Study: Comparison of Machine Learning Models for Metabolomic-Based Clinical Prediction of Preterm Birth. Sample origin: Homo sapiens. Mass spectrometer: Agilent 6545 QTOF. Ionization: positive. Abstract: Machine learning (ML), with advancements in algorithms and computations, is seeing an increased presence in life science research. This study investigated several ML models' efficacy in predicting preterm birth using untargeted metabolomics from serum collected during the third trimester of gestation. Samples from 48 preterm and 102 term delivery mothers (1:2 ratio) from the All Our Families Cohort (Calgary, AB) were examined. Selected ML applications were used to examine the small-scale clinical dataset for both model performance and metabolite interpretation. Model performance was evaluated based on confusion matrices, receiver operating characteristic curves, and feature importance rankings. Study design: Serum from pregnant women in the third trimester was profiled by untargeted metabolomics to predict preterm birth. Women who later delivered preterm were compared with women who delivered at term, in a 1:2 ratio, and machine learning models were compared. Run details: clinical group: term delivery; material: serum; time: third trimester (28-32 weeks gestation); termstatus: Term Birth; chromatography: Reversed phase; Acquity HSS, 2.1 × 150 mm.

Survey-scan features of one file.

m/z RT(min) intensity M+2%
506.806 7.57 9.1e2 -
393.187 7.58 1.4e3 -
374.226 7.58 1.1e3 -
469.239 7.58 1.0e3 -
725.463 7.58 1.0e3 -
447.255 7.58 9.5e2 -
550.331 7.58 1.3e3 -
259.093 7.59 2.2e3 -
219.135 7.59 8.0e2 -
150.064 7.59 7.4e2 -
594.357 7.59 7.2e2 -
302.213 7.59 2.0e3 -
199.132 7.61 1.2e3 -
239.161 7.61 7.2e2 -
239.124 7.61 3.4e3 -
255.090 7.61 8.5e2 -
405.249 7.61 8.5e2 -
148.562 7.62 1.3e3 -
136.059 7.62 7.6e2 -
289.176 7.63 1.7e3 -
301.140 7.63 8.9e2 -
89.507 7.64 2.5e3 -
421.181 7.65 3.5e3 -
335.182 7.65 3.2e3 -
409.218 7.65 3.1e3 -
367.171 7.65 1.4e3 -
172.169 7.65 1.3e3 -
133.557 7.65 1.1e3 -
288.289 7.65 1.0e3 -
244.263 7.68 3.4e3 -
249.109 7.68 1.1e3 -
98.096 7.68 1.7e3 -
307.150 7.68 1.4e3 -
68.993 7.69 1.8e3 -
186.091 7.69 1.7e3 -
285.167 7.69 7.3e2 -
122.964 7.70 7.5e2 -
203.104 7.70 1.9e3 -
289.140 7.70 1.3e3 -
343.294 7.70 1.1e3 -
206.117 7.71 3.7e3 -
181.122 7.71 1.2e3 -
241.177 7.72 1.0e3 -
519.291 7.72 8.9e2 -
253.140 7.72 4.1e3 -
285.257 7.72 3.4e3 -
268.187 7.72 1.5e3 -
228.195 7.73 4.4e3 -
163.038 7.73 2.0e3 -
395.202 7.73 9.0e2 -
231.062 7.73 5.4e3 -
397.182 7.73 1.2e3 -
149.023 7.73 7.9e2 -
383.166 7.73 7.2e2 -
407.202 7.74 4.1e3 -
297.130 7.74 9.1e2 -
259.093 7.74 5.7e3 -
281.171 7.74 2.9e3 -
327.147 7.74 7.2e2 -
289.200 7.75 5.5e3 -
271.189 7.75 5.5e3 -
184.590 7.75 1.9e3 -
423.197 7.75 1.7e3 -
164.077 7.75 1.5e3 -
304.283 7.75 3.0e3 -
333.165 7.75 1.5e3 -
162.128 7.75 9.5e2 -
180.101 7.75 9.2e2 -
441.208 7.77 1.5e3 -
363.213 7.78 9.4e2 -
302.268 7.79 3.2e3 -
323.181 7.79 1.2e3 -
263.124 7.79 1.0e3 -
172.169 7.81 1.7e3 -
235.130 7.81 1.2e3 -
394.218 7.81 8.3e2 -
263.161 7.83 3.9e3 -
61.007 7.83 8.4e2 -
242.283 7.83 7.1e2 -
313.161 7.83 1.2e3 -
405.187 7.84 2.3e3 -
255.066 7.84 2.1e3 -
180.136 7.84 2.9e3 -
623.389 7.85 1.1e3 -
369.225 7.85 9.9e2 -
391.208 7.85 2.4e3 -
119.067 7.85 1.1e3 -
461.272 7.85 1.0e3 -
253.176 7.86 3.9e3 -
443.262 7.86 1.2e3 -
351.214 7.86 1.2e3 -
250.114 7.86 2.2e3 -
293.135 7.86 1.3e3 -
393.187 7.86 1.2e3 -
345.202 7.86 7.8e2 -
579.853 7.86 7.5e2 -
304.283 7.87 2.5e3 -
247.166 7.87 1.4e3 -
535.338 7.88 2.7e3 -
251.124 7.88 2.6e3 -
200.164 7.88 1.7e3 -
601.365 7.88 9.5e2 -
491.314 7.88 3.8e3 -
411.198 7.88 2.4e3 -
209.114 7.88 1.2e3 -
557.840 7.88 9.5e2 -
377.191 7.88 7.2e2 -
579.364 7.89 1.7e3 -
337.161 7.89 1.3e3 -
223.063 7.89 1.0e3 -
557.338 7.90 1.4e3 -
403.265 7.90 5.4e3 -
491.801 7.90 1.0e3 -
447.290 7.91 5.1e3 -
322.200 7.91 2.0e3 -
513.312 7.91 2.0e3 -
535.827 7.91 9.2e2 -
101.950 7.92 1.7e3 -
469.788 7.93 1.0e3 -
295.150 7.93 2.0e3 -
447.774 7.93 9.7e2 -
309.166 7.94 1.4e3 -
179.514 7.95 1.0e3 -
359.239 7.95 2.1e3 -
469.286 7.95 2.1e3 -
315.213 7.95 1.8e3 -
150.513 7.95 1.6e3 -
633.253 7.95 9.8e2 -
150.016 7.96 4.9e3 -
180.963 7.96 3.0e3 -
459.068 7.96 1.5e3 -
328.150 7.96 1.0e3 -
319.989 7.96 9.1e2 -
175.024 7.96 8.3e2 -
259.533 7.96 7.5e2 -
321.166 7.96 5.8e3 -
219.047 7.96 3.9e3 -
347.040 7.96 3.3e3 -
179.014 7.96 3.2e3 -
178.013 7.96 2.8e3 -
129.001 7.96 2.5e3 -
425.260 7.96 1.8e3 -
158.519 7.96 1.7e3 -
413.136 7.96 1.4e3 -
180.011 7.96 1.4e3 -
171.026 7.96 1.1e3 -
239.020 7.96 9.5e2 -
266.519 7.96 7.1e2 -
162.038 7.97 1.5e3 -
236.073 7.97 1.0e3 -
305.169 7.97 7.1e2 -
321.107 7.98 7.5e2 -
125.005 7.98 7.4e2 -
212.087 7.98 1.5e3 -
292.187 7.98 1.5e3 -
289.176 7.98 7.7e2 -
151.511 7.98 7.5e2 -
402.247 7.98 7.2e2 -
367.210 7.99 2.2e3 -
385.221 7.99 3.8e3 -
225.196 7.99 3.4e3 -
247.177 7.99 1.5e3 -
250.060 7.99 1.4e3 -
379.207 7.99 1.1e3 -
286.273 8.00 2.9e3 -
379.171 8.00 7.7e2 -
172.170 8.00 4.5e3 -
205.119 8.02 1.1e3 -
294.203 8.02 1.4e3 -
251.161 8.02 1.2e3 -
273.145 8.03 1.6e3 -
281.135 8.05 9.3e2 -
369.187 8.05 8.1e2 -
247.129 8.05 1.5e3 -
84.960 8.06 2.1e3 -
332.182 8.08 1.6e3 -
209.153 8.08 1.4e3 -
275.184 8.09 9.1e2 -
223.130 8.09 7.3e2 -
289.140 8.10 3.0e3 -
353.192 8.10 1.9e3 -
358.294 8.10 1.3e3 -
261.109 8.10 9.6e2 -
307.186 8.11 1.8e3 -
275.161 8.11 1.8e3 -
461.270 8.11 7.4e2 -
128.951 8.12 1.9e3 -
147.030 8.12 1.1e3 -
385.221 8.12 1.4e3 -
132.003 8.13 2.4e3 -
212.088 8.13 1.6e3 -
160.956 8.13 8.9e2 -
417.244 8.13 8.7e2 -
267.120 8.13 8.7e2 -
254.084 8.13 8.3e2 -
158.962 8.14 5.7e3 -
425.213 8.14 3.4e3 -
330.166 8.14 9.2e2 -
265.103 8.15 2.8e3 -
156.578 8.15 1.0e3 -
347.218 8.15 9.3e2 -
271.130 8.15 1.2e3 -
305.171 8.15 1.1e3 -
286.273 8.16 3.0e3 -
233.114 8.17 2.0e3 -
142.976 8.17 1.4e3 -
157.083 8.17 1.1e3 -
265.141 8.17 1.5e3 -
337.161 8.18 1.4e3 -
281.171 8.19 1.8e3 -
393.187 8.19 1.1e3 -
630.385 8.19 8.2e2 -
224.095 8.20 1.2e3 -
383.173 8.20 1.1e3 -
379.207 8.20 1.0e3 -
373.218 8.20 7.9e2 -
391.208 8.20 1.7e3 -
302.304 8.20 1.7e3 -
244.637 8.20 1.6e3 -
140.067 8.20 1.4e3 -
397.182 8.20 1.3e3 -
230.112 8.20 1.1e3 -
307.150 8.20 9.3e2 -
397.218 8.20 7.4e2 -
353.156 8.21 5.4e3 -
414.298 8.21 3.1e3 -
432.309 8.21 2.3e3 -
219.135 8.21 2.0e3 -
285.064 8.21 1.7e3 -
257.070 8.21 1.3e3 -
183.069 8.21 1.1e3 -
608.372 8.21 9.5e2 -
494.283 8.21 8.2e2 -
319.150 8.21 7.6e2 -
450.320 8.21 2.9e3 -
179.143 8.21 2.9e3 -
265.146 8.21 1.6e3 -
129.561 8.21 1.0e3 -
347.265 8.21 8.6e2 -
488.267 8.21 7.6e2 -
325.161 8.22 1.1e3 -
439.192 8.22 8.7e2 -
265.176 8.22 1.4e3 -
421.181 8.22 8.1e2 -
299.145 8.23 2.8e3 -
586.359 8.23 1.2e3 -
233.151 8.24 2.5e3 -
255.098 8.24 8.7e2 -
215.104 8.24 7.2e2 -
253.140 8.25 2.9e3 -
240.120 8.25 1.9e3 -
155.570 8.25 1.5e3 -
275.123 8.26 2.0e3 -
213.148 8.26 1.7e3 -
564.346 8.26 1.3e3 -
248.162 8.26 8.6e2 -
343.207 8.26 2.0e3 -
176.142 8.26 1.2e3 -
387.178 8.27 3.0e3 -
404.205 8.27 2.4e3 -
265.141 8.27 8.2e2 -
425.134 8.27 1.8e3 -
189.091 8.27 1.1e3 -
542.333 8.28 1.4e3 -
349.161 8.28 1.2e3 -
405.187 8.28 4.1e3 -
207.135 8.28 1.9e3 -
291.205 8.28 8.8e2 -
418.252 8.28 7.9e2 -
396.239 8.28 7.9e2 -
520.320 8.29 1.6e3 -
262.177 8.30 3.8e3 -
125.986 8.30 3.5e3 -
295.150 8.30 1.3e3 -
303.216 8.30 5.5e3 -
335.182 8.30 4.6e3 -
259.129 8.30 2.3e3 -
341.164 8.30 9.7e2 -
191.598 8.31 2.2e3 -
171.085 8.31 1.7e3 -
347.180 8.31 1.6e3 -
96.960 8.31 1.1e3 -
469.239 8.31 7.1e2 -
304.219 8.32 7.6e2 -
379.171 8.33 1.2e3 -
374.226 8.33 8.4e2 -
476.294 8.33 1.4e3 -
498.809 8.33 8.6e2 -
280.189 8.33 8.0e2 -
198.185 8.34 5.8e3 -
681.436 8.34 1.0e3 -
126.075 8.34 9.2e2 -
393.187 8.35 1.4e3 -
498.307 8.35 1.4e3 -
520.821 8.35 9.6e2 -
105.561 8.35 7.0e2 -
309.166 8.37 1.4e3 -
407.201 8.37 1.1e3 -
235.130 8.37 7.6e2 -
251.088 8.37 7.3e2 -
255.156 8.38 2.3e3 -
224.603 8.38 9.2e2 -
204.090 8.38 4.6e3 -
351.215 8.38 4.0e3 -
386.252 8.38 2.7e3 -
637.411 8.38 1.7e3 -
370.228 8.38 1.1e3 -
759.427 8.39 1.9e3 -
279.192 8.39 1.3e3 -
381.150 8.39 1.2e3 -
337.197 8.39 7.6e2 -
225.148 8.39 7.1e2 -
333.166 8.39 2.9e3 -
251.162 8.39 1.2e3 -
244.637 8.39 1.1e3 -
593.385 8.40 2.6e3 -
265.149 8.40 1.0e3 -
414.298 8.41 2.4e3 -
432.309 8.41 1.5e3 -
315.134 8.41 1.3e3 -
355.681 8.41 9.2e2 -
549.359 8.42 3.8e3 -
269.171 8.42 3.4e3 -
123.507 8.42 8.3e2 -
114.502 8.42 2.6e3 -
121.028 8.42 2.6e3 -
93.989 8.42 2.3e3 -
172.052 8.42 1.8e3 -
353.113 8.42 1.7e3 -
233.011 8.42 1.0e3 -
454.281 8.42 1.0e3 -
204.980 8.42 9.3e2 -
137.523 8.43 3.6e3 -
324.037 8.43 2.0e3 -
340.022 8.43 1.4e3 -
250.055 8.43 7.7e2 -
529.136 8.43 7.3e2 -
299.182 8.43 4.1e3 -
275.161 8.43 2.3e3 -
181.038 8.43 1.4e3 -
138.025 8.43 7.3e2 -
265.090 8.44 1.0e3 -
174.560 8.44 1.3e3 -
550.362 8.44 9.0e2 -
251.127 8.45 3.2e3 -
432.268 8.45 7.4e2 -
291.119 8.45 7.2e2 -
209.117 8.46 2.1e3 -
379.207 8.46 1.2e3 -
313.101 8.46 7.1e2 -
505.333 8.46 5.0e3 -
152.564 8.46 8.8e2 -
437.192 8.47 6.0e3 -
439.228 8.48 4.7e3 -
272.294 8.48 9.1e2 -
228.101 8.49 7.1e2 -
462.310 8.50 1.3e3 -
319.150 8.51 1.1e3 -
195.101 8.51 1.1e3 -
337.161 8.51 1.6e3 -
277.104 8.52 1.9e3 -
237.111 8.52 1.1e3 -
257.114 8.52 7.7e2 -
186.956 8.52 1.4e3 -
295.188 8.52 8.7e2 -
411.197 8.53 9.8e2 -
171.138 8.53 9.0e2 -
153.127 8.53 8.8e2 -
332.315 8.53 1.1e3 -
456.351 8.53 7.7e2 -
213.096 8.54 4.3e3 -
281.172 8.54 1.5e3 -
335.218 8.54 9.0e2 -
209.153 8.54 4.0e3 -
231.135 8.54 2.2e3 -
233.608 8.54 1.8e3 -
317.171 8.54 9.6e2 -
425.183 8.54 9.0e2 -
404.262 8.54 8.9e2 -
431.200 8.54 7.6e2 -
331.150 8.55 4.7e3 -
306.203 8.55 1.8e3 -
483.255 8.55 1.2e3 -
284.221 8.55 8.7e2 -
106.065 8.55 7.8e2 -
121.088 8.55 2.7e3 -
122.096 8.55 2.4e3 -
330.299 8.55 8.0e2 -
297.177 8.56 2.2e3 -
269.208 8.56 9.0e2 -
305.207 8.56 7.3e2 -
303.156 8.58 1.6e3 -
221.150 8.59 6.1e3 -
186.185 8.59 2.3e3 -
335.181 8.59 1.6e3 -
615.380 8.59 9.0e2 -
321.166 8.59 2.7e3 -
415.210 8.59 1.3e3 -
445.198 8.59 7.8e2 -
453.167 8.60 7.2e2 -
